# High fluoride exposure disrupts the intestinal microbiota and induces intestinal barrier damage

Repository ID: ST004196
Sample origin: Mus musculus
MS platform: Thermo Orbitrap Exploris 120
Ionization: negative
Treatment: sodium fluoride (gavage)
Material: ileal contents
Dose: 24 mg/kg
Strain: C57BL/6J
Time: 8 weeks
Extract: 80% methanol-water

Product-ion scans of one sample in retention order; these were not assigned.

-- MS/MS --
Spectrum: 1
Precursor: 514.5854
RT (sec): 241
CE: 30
514.0803   1%
514.2822   100%
514.4420   1%
514.4827   1%

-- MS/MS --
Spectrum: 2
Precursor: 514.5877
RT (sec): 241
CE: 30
514.0803   1%
514.2822   100%
514.4427   1%
514.4833   1%

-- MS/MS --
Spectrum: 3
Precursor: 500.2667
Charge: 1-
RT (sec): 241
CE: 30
500.0716   1%
500.2668   100%
500.4216   1%
500.4599   1%

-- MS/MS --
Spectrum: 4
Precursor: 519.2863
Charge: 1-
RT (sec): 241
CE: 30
57.5887   1%
57.6998   3%
519.2885   100%

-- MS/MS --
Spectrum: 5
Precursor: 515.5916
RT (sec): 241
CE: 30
514.2828   2%
515.0860   1%
515.2858   100%
515.4873   1%

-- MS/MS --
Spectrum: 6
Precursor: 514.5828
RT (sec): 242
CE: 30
513.2726   1%
514.0797   1%
514.2823   100%
514.4429   1%
514.4834   1%

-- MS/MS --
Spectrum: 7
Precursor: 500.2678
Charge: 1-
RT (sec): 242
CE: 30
500.0746   1%
500.2672   100%
500.4221   1%
500.4592   1%

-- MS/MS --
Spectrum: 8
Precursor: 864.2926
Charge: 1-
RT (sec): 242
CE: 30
269.0446   97%
270.0477   5%
349.0006   100%
350.0042   5%
512.2676   5%
514.2822   78%
515.2858   6%

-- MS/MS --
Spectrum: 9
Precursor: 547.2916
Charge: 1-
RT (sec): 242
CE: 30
547.0676   1%
547.2920   100%
547.4647   1%
547.5147   1%

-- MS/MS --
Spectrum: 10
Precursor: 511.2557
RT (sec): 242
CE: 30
56.9193   92%
128.0576   3%
128.0712   8%
511.2577   100%

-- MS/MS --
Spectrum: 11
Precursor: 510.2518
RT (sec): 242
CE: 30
56.6957   4%
510.2510   100%

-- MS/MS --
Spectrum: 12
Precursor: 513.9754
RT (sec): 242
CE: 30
57.0312   100%

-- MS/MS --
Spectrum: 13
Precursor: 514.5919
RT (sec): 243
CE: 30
513.2717   1%
514.0794   1%
514.2817   100%
514.4812   1%

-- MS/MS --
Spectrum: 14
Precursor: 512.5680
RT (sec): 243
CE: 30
56.9158   13%
56.9197   100%
57.0312   13%

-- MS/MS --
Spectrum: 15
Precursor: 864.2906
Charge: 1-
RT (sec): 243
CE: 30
269.0448   100%
270.0483   11%
349.0011   95%
350.0045   11%
351.0007   6%
351.0529   16%
512.2676   42%
513.2708   12%
514.2815   69%
515.2850   5%

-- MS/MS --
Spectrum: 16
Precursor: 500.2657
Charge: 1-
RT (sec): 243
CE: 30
55.5863   4%
500.2676   100%

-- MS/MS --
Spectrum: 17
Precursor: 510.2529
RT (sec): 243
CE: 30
56.6957   4%
510.2513   100%

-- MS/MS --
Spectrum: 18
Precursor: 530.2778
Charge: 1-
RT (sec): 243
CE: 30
58.9208   4%
530.2771   100%

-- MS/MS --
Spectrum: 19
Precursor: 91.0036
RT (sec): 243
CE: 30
44.9981   100%

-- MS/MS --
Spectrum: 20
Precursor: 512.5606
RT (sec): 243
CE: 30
56.9158   14%
56.9197   100%

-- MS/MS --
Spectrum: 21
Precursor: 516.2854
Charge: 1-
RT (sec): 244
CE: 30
57.3662   3%
57.4772   9%
516.2847   100%

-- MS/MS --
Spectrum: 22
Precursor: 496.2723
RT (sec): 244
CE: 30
55.1424   4%
496.2723   100%

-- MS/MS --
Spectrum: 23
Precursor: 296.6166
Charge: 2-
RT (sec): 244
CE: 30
96.9599   4%
296.6155   100%
495.2597   1%
496.2724   3%
497.2758   1%

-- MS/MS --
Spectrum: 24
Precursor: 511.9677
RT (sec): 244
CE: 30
56.9197   100%

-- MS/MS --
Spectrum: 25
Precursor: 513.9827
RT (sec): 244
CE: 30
57.0312   100%

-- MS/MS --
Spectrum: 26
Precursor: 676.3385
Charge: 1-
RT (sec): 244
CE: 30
676.0306   1%
676.0930   1%
676.3346   100%
676.5700   1%
676.6392   1%

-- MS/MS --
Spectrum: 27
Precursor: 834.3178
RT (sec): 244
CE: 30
321.0428   69%
512.2670   100%
513.2703   7%

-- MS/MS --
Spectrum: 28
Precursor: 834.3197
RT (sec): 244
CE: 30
321.0428   67%
512.2670   100%
513.2703   6%

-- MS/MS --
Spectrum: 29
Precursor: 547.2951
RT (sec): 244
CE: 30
60.8115   4%
547.2930   100%

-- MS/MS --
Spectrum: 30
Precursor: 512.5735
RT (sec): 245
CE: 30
56.9157   13%
56.9196   100%

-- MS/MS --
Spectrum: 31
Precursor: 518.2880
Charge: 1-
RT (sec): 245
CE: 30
57.5885   3%
518.2861   100%

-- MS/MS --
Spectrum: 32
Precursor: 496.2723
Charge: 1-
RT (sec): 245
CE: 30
55.1424   4%
55.2501   2%
55.2539   14%
496.2722   100%

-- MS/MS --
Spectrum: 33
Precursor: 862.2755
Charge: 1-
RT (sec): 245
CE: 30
269.0445   100%
270.0480   3%
349.0006   90%
350.0041   3%
512.2666   90%
513.2701   6%

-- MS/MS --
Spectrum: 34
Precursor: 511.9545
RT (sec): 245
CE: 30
56.9157   13%
56.9196   100%

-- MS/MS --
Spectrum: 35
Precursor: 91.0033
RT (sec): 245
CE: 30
44.9981   100%

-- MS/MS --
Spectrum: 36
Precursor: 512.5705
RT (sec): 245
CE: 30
56.9157   13%
56.9196   100%

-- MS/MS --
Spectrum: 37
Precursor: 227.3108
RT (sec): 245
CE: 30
69.9374   11%
79.9572   86%
80.9651   33%
116.1061   13%
161.1654   11%
181.0713   20%
188.0314   100%

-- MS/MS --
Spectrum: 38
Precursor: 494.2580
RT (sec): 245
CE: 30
54.9184   4%
464.2993   1%
494.2552   100%

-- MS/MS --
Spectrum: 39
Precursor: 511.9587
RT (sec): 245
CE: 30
56.9197   100%

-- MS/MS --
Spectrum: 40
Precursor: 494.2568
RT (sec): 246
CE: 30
54.9184   4%
494.2555   100%

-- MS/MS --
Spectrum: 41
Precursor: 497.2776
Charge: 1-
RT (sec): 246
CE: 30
496.2723   35%
497.0809   1%
497.2745   100%
497.4656   1%

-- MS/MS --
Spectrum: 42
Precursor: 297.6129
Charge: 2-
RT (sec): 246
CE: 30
96.9600   8%
297.6159   100%
496.2739   2%
497.2755   6%
498.2734   2%

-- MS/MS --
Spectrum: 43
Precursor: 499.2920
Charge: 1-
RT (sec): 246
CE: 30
498.2880   23%
499.0965   1%
499.2893   100%
499.4433   1%
499.4821   1%

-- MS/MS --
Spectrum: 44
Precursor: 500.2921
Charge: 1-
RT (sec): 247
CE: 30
499.2912   22%
500.0929   1%
500.2867   100%
500.4829   1%

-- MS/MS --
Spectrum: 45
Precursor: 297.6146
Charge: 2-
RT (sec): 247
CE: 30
96.9599   7%
297.6160   100%
496.2725   2%
497.2759   6%
498.2727   2%

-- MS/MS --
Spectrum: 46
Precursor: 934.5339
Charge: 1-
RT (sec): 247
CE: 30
512.2673   100%
513.2709   8%
514.2803   8%

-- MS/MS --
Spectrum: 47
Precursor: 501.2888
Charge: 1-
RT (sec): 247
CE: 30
500.2901   33%
501.0942   1%
501.2892   100%
501.4830   1%

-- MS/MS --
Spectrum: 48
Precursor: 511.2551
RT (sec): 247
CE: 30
56.9195   100%
128.0718   5%
511.2566   47%

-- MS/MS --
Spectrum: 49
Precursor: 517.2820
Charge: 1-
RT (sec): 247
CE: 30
516.2849   28%
517.0817   1%
517.2849   100%
517.4896   1%

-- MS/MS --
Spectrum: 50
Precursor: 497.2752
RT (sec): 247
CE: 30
113.0241   1%
497.2757   100%

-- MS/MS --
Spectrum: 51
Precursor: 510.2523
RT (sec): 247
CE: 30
56.6957   4%
510.2510   100%
